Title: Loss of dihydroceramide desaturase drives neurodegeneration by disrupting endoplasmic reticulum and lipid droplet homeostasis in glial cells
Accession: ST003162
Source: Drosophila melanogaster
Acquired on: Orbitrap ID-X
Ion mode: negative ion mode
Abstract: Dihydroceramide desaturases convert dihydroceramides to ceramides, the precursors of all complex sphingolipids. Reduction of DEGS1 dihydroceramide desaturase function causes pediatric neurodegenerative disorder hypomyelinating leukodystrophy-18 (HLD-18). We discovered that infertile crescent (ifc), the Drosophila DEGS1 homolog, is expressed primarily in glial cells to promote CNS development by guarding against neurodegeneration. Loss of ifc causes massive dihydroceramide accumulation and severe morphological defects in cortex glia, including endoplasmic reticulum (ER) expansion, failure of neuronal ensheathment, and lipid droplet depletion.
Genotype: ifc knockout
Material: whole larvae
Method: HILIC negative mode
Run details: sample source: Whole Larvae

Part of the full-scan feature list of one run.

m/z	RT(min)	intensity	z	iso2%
96.988	11.94	1.9e4	-	-
196.939	11.96	9.9e4	-	-
83.025	11.96	3.6e4	-	-
147.963	11.96	2.3e4	-	-
218.921	11.96	1.9e4	-	-
99.007	11.97	5.5e4	-	-
94.981	11.98	1.7e5	-	-
74.025	12.00	3.5e4	-	-
91.022	12.01	1.3e5	-	-
99.006	12.01	7.2e4	-	-
89.024	12.01	5.5e4	-	-
93.001	12.01	2.8e4	-	-
76.970	12.01	1.6e4	-	-
196.939	12.02	8.3e4	-	-
83.025	12.02	4.0e4	-	-
135.045	12.02	3.5e4	-	-
718.762	12.02	1.8e4	-	-
314.900	12.02	1.7e4	-	-
359.891	12.02	1.5e4	-	-
130.041	12.02	1.2e4	-	-
440.861	12.02	1.4e5	1	-
347.885	12.02	1.3e5	1	-
367.881	12.02	1.0e5	1	-
178.051	12.02	1.0e5	1	-
310.935	12.02	9.7e4	-	-
506.832	12.02	8.2e4	-	-
376.906	12.02	6.3e4	1	-
612.796	12.02	6.0e4	-	-
114.056	12.02	5.3e4	-	-
147.963	12.02	4.9e4	-	-
187.955	12.02	4.9e4	-	-
163.994	12.02	4.1e4	-	-
91.030	12.02	3.8e4	-	-
416.899	12.02	3.3e4	-	-
258.913	12.02	3.3e4	-	-
546.824	12.02	3.2e4	1	-
293.920	12.02	3.0e4	-	-
269.959	12.02	2.9e4	-	-
171.960	12.02	2.8e4	-	-
824.728	12.02	2.8e4	1	-
203.987	12.02	2.8e4	-	-
253.927	12.02	2.7e4	-	-
482.872	12.02	2.2e4	-	-
277.925	12.02	2.2e4	-	-
227.948	12.02	2.2e4	-	-
237.932	12.02	1.5e4	-	-
101.989	12.02	1.4e4	-	-
128.035	12.03	1.1e5	-	-
506.834	12.03	5.6e4	1	5
167.961	12.03	2.6e4	-	-
82.030	12.03	2.3e4	-	-
189.943	12.03	2.2e4	-	-
98.022	12.03	1.8e4	-	-
105.936	12.04	1.3e4	-	-
95.980	12.04	1.3e4	-	-
202.953	12.05	6.8e4	-	-
612.799	12.05	5.8e4	1	-
244.963	12.05	3.6e4	-	-
546.828	12.05	3.0e4	1	-
182.989	12.05	2.2e4	-	-
190.955	12.05	1.9e4	-	-
173.488	12.05	1.5e4	-	-
824.718	12.05	1.5e4	-	-
295.907	12.05	1.3e4	-	-
270.943	12.06	1.6e5	1	2
91.022	12.06	1.2e5	-	-
184.968	12.06	8.4e4	-	-
140.978	12.06	4.2e4	-	-
272.922	12.06	3.1e4	-	-
141.017	12.06	1.8e4	-	-
168.962	12.06	1.8e4	-	-
150.962	12.07	1.6e4	-	-
482.873	12.07	1.6e4	-	-
620.784	12.07	1.3e4	-	-
160.949	12.07	1.5e5	-	-
99.006	12.07	8.3e4	-	-
156.946	12.07	5.4e4	-	-
138.999	12.07	2.7e4	-	-
840.702	12.07	1.5e4	-	-
96.988	12.08	5.1e4	-	-
376.906	12.08	4.6e4	-	-
181.009	12.08	1.4e4	-	-
375.869	12.09	3.2e4	1	-
734.738	12.09	1.4e4	-	-
355.872	12.10	6.2e4	-	-
522.806	12.10	4.4e4	-	-
628.772	12.10	3.1e4	1	13
72.970	12.10	3.1e4	-	-
562.800	12.10	2.6e4	-	-
432.873	12.10	2.1e4	-	-
750.711	12.10	1.7e4	-	-
856.676	12.10	1.5e4	-	-
644.740	12.10	1.4e4	1	-
456.834	12.11	7.7e4	1	6
408.855	12.11	4.7e4	1	-
142.996	12.11	4.3e4	-	-
383.856	12.11	2.3e4	-	-
173.489	12.11	1.6e4	-	-
125.981	12.11	1.4e4	-	-
202.079	12.11	1.4e5	-	-
286.916	12.11	7.5e4	-	-
284.898	12.11	5.3e4	-	-
326.908	12.11	4.7e4	-	-
522.808	12.11	4.3e4	-	-
89.024	12.11	4.3e4	-	-
363.859	12.11	3.4e4	1	-
392.880	12.11	3.1e4	-	-
472.807	12.12	3.8e4	-	-
538.778	12.12	3.4e4	-	-
141.021	12.12	3.1e4	-	-
424.828	12.12	3.0e4	-	-
644.747	12.12	2.3e4	1	-
371.846	12.12	2.0e4	-	-
309.893	12.12	1.6e4	-	-
99.006	12.13	7.4e4	-	-
363.860	12.14	2.3e4	-	-
628.773	12.14	1.2e4	-	-
94.981	12.15	1.6e5	-	-
456.835	12.15	5.1e4	-	-
91.030	12.15	3.6e4	-	-
74.025	12.15	3.3e4	-	-
538.782	12.15	3.1e4	-	-
288.896	12.15	2.6e4	-	-
383.856	12.15	1.8e4	1	-
269.901	12.15	1.7e4	-	-
594.748	12.15	1.3e4	-	-
93.009	12.15	1.8e5	-	-
472.809	12.15	4.4e4	-	-
134.047	12.15	2.4e4	-	-
578.774	12.15	1.8e4	-	-
114.936	12.15	1.7e4	-	-
660.721	12.15	1.5e4	-	-
205.917	12.15	1.4e4	-	-
432.874	12.15	1.4e4	-	-
352.868	12.15	1.2e4	-	-
371.847	12.16	2.1e4	-	-
448.788	12.17	5.2e4	-	-
95.986	12.17	3.9e4	-	-
91.030	12.17	3.7e4	-	-
554.750	12.17	2.0e4	-	-
578.768	12.17	1.4e4	-	-
448.847	12.17	1.3e4	-	-
144.977	12.17	1.3e4	-	-
180.952	12.19	1.1e5	-	-
432.815	12.19	1.1e5	-	-
220.945	12.19	7.9e4	-	-
206.911	12.19	4.6e4	-	-
342.882	12.19	3.2e4	-	-
180.932	12.19	2.0e4	-	-
440.801	12.19	1.7e4	1	-
163.937	12.19	1.6e4	-	-
570.724	12.19	1.6e4	-	-
504.755	12.19	1.4e4	-	-
448.848	12.19	1.4e4	-	-
203.929	12.19	1.2e4	-	-
300.872	12.19	1.2e4	-	-
366.843	12.20	1.5e5	1	13
382.817	12.20	8.5e4	-	-
118.958	12.20	8.3e4	-	-
448.790	12.20	6.9e4	1	15
196.939	12.20	5.6e4	-	-
302.890	12.20	4.1e4	-	-
464.763	12.20	3.1e4	-	-
554.755	12.20	2.4e4	-	-
304.869	12.20	2.4e4	-	-
488.781	12.20	2.3e4	-	-
408.855	12.20	2.3e4	-	-
384.815	12.20	1.6e4	-	-
570.730	12.20	1.6e4	-	-
358.856	12.20	1.6e4	-	-
504.758	12.20	1.5e4	-	-
676.694	12.20	1.3e4	-	-
93.009	12.21	1.7e5	-	-
180.952	12.21	1.3e5	-	-
158.970	12.21	3.5e4	-	-
440.804	12.21	1.8e4	1	-
236.919	12.21	1.6e4	-	-
198.905	12.23	1.4e5	-	-
91.022	12.23	1.2e5	-	-
448.790	12.23	4.1e4	-	-
93.001	12.23	2.9e4	-	-
140.940	12.23	2.5e4	-	-
173.488	12.24	1.3e4	-	-
88.040	12.26	8.2e4	1	-
72.970	12.27	1.3e5	-	-
114.980	12.27	5.5e4	-	-
95.986	12.27	5.4e4	-	-
141.021	12.27	3.3e4	-	-
196.906	12.27	1.3e4	-	-
384.816	12.27	1.2e4	-	-
198.905	12.28	1.8e5	-	-
276.854	12.28	1.7e5	1	19
342.825	12.28	1.3e5	1	20
194.908	12.28	8.7e4	-	-
154.915	12.28	7.0e4	-	-
112.052	12.28	4.6e4	-	-
358.799	12.28	4.4e4	-	-
464.765	12.28	3.5e4	-	-
398.792	12.28	3.3e4	-	-
200.903	12.28	2.4e4	-	-
196.926	12.28	2.1e4	-	-
320.843	12.28	2.0e4	-	-
318.864	12.28	1.4e4	-	-
480.736	12.28	1.3e4	-	-
292.828	12.28	2.4e4	-	-
480.739	12.29	1.3e4	-	-
156.946	12.30	7.8e4	-	-
95.986	12.30	4.3e4	-	-
180.952	12.31	7.3e4	-	-
196.939	12.32	3.9e4	-	-
238.859	12.32	3.9e4	-	-
464.765	12.32	1.6e4	-	-
93.009	12.35	2.1e5	-	-
123.902	12.35	2.5e4	-	-
99.020	12.36	5.6e4	-	-
114.980	12.38	3.1e4	-	-
212.913	12.42	4.9e4	-	-
156.946	12.43	1.1e5	-	-
98.025	12.43	2.6e4	-	-
138.942	12.44	1.0e5	-	-
144.975	12.44	5.9e4	-	-
100.986	12.45	1.5e5	-	-
196.939	12.46	4.7e4	-	-
112.052	12.46	3.8e4	-	-
94.981	12.47	1.3e5	-	-
157.052	12.49	1.4e4	-	-
90.010	12.51	2.6e4	-	-
122.968	12.52	5.4e4	-	-
178.051	12.53	7.6e4	-	-
100.986	12.57	1.6e5	-	-
156.946	12.57	1.4e5	-	-
123.902	12.57	1.9e4	-	-
174.957	12.58	1.9e5	-	-
91.022	12.58	1.1e5	-	-
196.939	12.58	5.5e4	-	-
144.976	12.58	5.0e4	-	-
89.024	12.58	4.7e4	-	-
90.010	12.59	2.9e4	-	-
94.981	12.61	1.6e5	-	-
91.030	12.62	3.7e4	-	-
114.056	12.62	3.7e4	-	-
116.960	12.63	1.6e5	-	-
123.902	12.63	2.0e4	-	-
94.981	12.64	1.6e5	-	-
116.960	12.65	1.5e5	-	-
156.946	12.65	1.5e5	-	-
121.041	12.66	2.2e4	-	-
100.986	12.69	1.4e5	-	-
90.010	12.71	2.9e4	-	-
94.993	12.71	1.4e4	-	-
122.968	12.73	3.0e4	-	-
91.022	12.74	1.2e5	-	-
144.975	12.75	3.3e4	-	-
116.960	12.76	1.3e5	-	-
100.986	12.76	1.1e5	-	-
89.024	12.76	5.0e4	-	-
72.970	12.78	1.6e4	-	-
99.020	12.79	6.7e4	-	-
91.022	12.80	1.2e5	-	-
100.986	12.81	8.4e4	-	-
114.056	12.83	4.3e4	-	-
89.024	12.87	4.9e4	-	-
114.056	12.89	4.4e4	-	-
160.949	12.89	3.4e4	-	-
156.946	12.90	1.8e5	-	-
178.051	12.90	8.8e4	-	-
91.030	12.90	4.0e4	-	-
90.010	12.91	2.7e4	-	-
74.025	12.92	2.9e4	-	-
135.045	12.94	3.5e4	-	-
118.051	12.94	1.3e4	-	-
130.087	12.95	5.3e4	-	-
159.031	12.95	1.4e4	-	-
156.946	12.96	2.0e5	-	-
90.010	12.96	3.0e4	-	-
134.047	12.96	2.0e4	-	-
94.981	12.97	1.8e5	-	-
99.020	12.97	6.7e4	-	-
100.986	12.97	5.0e4	-	-
91.030	12.97	4.1e4	-	-
74.025	12.97	3.0e4	-	-
138.031	12.97	1.6e4	-	-
118.051	12.97	1.3e4	-	-
156.946	13.00	1.9e5	-	-
94.993	13.00	2.3e4	-	-
128.035	13.07	9.2e4	-	-
88.040	13.07	9.1e4	-	-
91.030	13.07	4.0e4	-	-
135.045	13.07	3.5e4	-	-
74.025	13.08	3.1e4	-	-
157.052	13.08	1.9e4	-	-
94.981	13.11	1.8e5	-	-
91.022	13.11	1.3e5	-	-
90.010	13.11	3.0e4	-	-
114.936	13.12	1.3e4	-	-
88.041	13.13	8.6e4	-	-
91.030	13.13	4.1e4	-	-
135.045	13.15	3.5e4	-	-
94.993	13.15	2.5e4	-	-
114.056	13.17	4.2e4	-	-
156.946	13.19	2.0e5	-	-
196.939	13.19	4.0e4	-	-
89.024	13.22	5.6e4	-	-
135.045	13.28	3.7e4	-	-
96.960	13.28	1.2e4	-	-
105.936	13.28	1.2e4	-	-
94.981	13.29	1.8e5	-	-
91.030	13.29	4.3e4	-	-
121.041	13.29	2.3e4	-	-
92.025	13.30	1.8e4	-	-
156.946	13.31	2.0e5	-	-
94.993	13.31	2.8e4	-	-
121.041	13.31	1.9e4	-	-
111.020	13.31	1.3e4	-	-
114.056	13.32	4.7e4	-	-
116.025	13.35	1.3e4	-	-
91.030	13.37	3.7e4	-	-
91.030	13.39	4.1e4	-	-
74.025	13.40	3.0e4	-	-
114.056	13.43	4.5e4	-	-
87.009	13.44	1.4e4	-	-
94.981	13.45	1.7e5	-	-
121.041	13.46	2.0e4	-	-
91.030	13.47	4.3e4	-	-
141.021	13.47	4.2e4	-	-
101.024	13.47	1.9e4	-	-
91.022	13.48	1.2e5	-	-
90.010	13.48	3.1e4	-	-
88.041	13.49	8.7e4	1	-
121.041	13.49	2.1e4	-	-
114.936	13.49	1.3e4	-	-
89.024	13.51	5.7e4	-	-
74.025	13.51	3.4e4	-	-
100.986	13.53	3.1e4	-	-
94.981	13.54	1.7e5	-	-
114.056	13.55	4.5e4	-	-
196.939	13.55	3.7e4	-	-
114.936	13.55	1.4e4	-	-
94.981	13.56	1.6e5	-	-
91.030	13.57	4.0e4	-	-
90.971	13.57	1.2e4	-	-
90.010	13.61	2.9e4	-	-
94.993	13.61	2.9e4	-	-
112.986	13.62	1.8e4	-	-
157.052	13.63	1.8e4	-	-
114.056	13.65	4.6e4	-	-
92.025	13.65	1.9e4	1	-
101.024	13.65	1.9e4	-	-
94.981	13.67	1.7e5	-	-
99.020	13.67	6.5e4	-	-
114.056	13.67	4.2e4	-	-
121.041	13.67	2.2e4	-	-
156.946	13.69	2.0e5	-	-
87.009	13.69	1.3e4	-	-
88.041	13.70	8.8e4	1	-
135.045	13.70	3.5e4	-	-
100.986	13.71	3.2e4	-	-
91.030	13.72	4.1e4	-	-
90.971	13.72	1.2e4	-	-
118.051	13.73	1.3e4	-	-
90.010	13.74	2.9e4	-	-
91.022	13.77	1.2e5	-	-
94.993	13.79	3.1e4	-	-
93.019	13.79	1.3e4	-	-
100.986	13.80	3.9e4	-	-
90.010	13.82	2.7e4	-	-
118.051	13.82	1.2e4	-	-
94.981	13.83	1.8e5	-	-
128.035	13.83	9.7e4	-	-
178.051	13.83	9.0e4	-	-
135.045	13.83	3.7e4	-	-
121.041	13.83	2.1e4	-	-
112.986	13.83	1.9e4	-	-
114.020	13.83	1.3e4	-	-
87.009	13.84	1.4e4	-	-
90.971	13.84	1.3e4	-	-
74.025	13.85	3.7e4	-	-
114.936	13.85	1.2e4	-	-
196.939	13.86	3.9e4	-	-
90.010	13.86	2.6e4	-	-
111.020	13.86	1.4e4	-	-
94.981	13.89	1.7e5	-	-
91.030	13.90	4.2e4	-	-
101.024	13.90	2.0e4	-	-
96.960	13.90	1.3e4	-	-
91.022	13.94	1.4e5	-	-
83.025	13.94	5.5e4	-	-
74.025	13.94	3.4e4	1	-
113.036	13.94	2.9e4	-	-
93.001	13.95	4.2e4	-	-
157.052	13.95	1.5e4	-	-
97.041	13.96	5.4e4	-	-
94.993	13.96	4.0e4	-	-
90.010	13.96	2.3e4	-	-
141.021	13.98	2.3e4	-	-
96.960	13.98	1.3e4	-	-
94.981	13.99	1.6e5	-	-
114.056	13.99	4.2e4	-	-
98.025	13.99	3.7e4	-	-
100.986	13.99	3.4e4	-	-
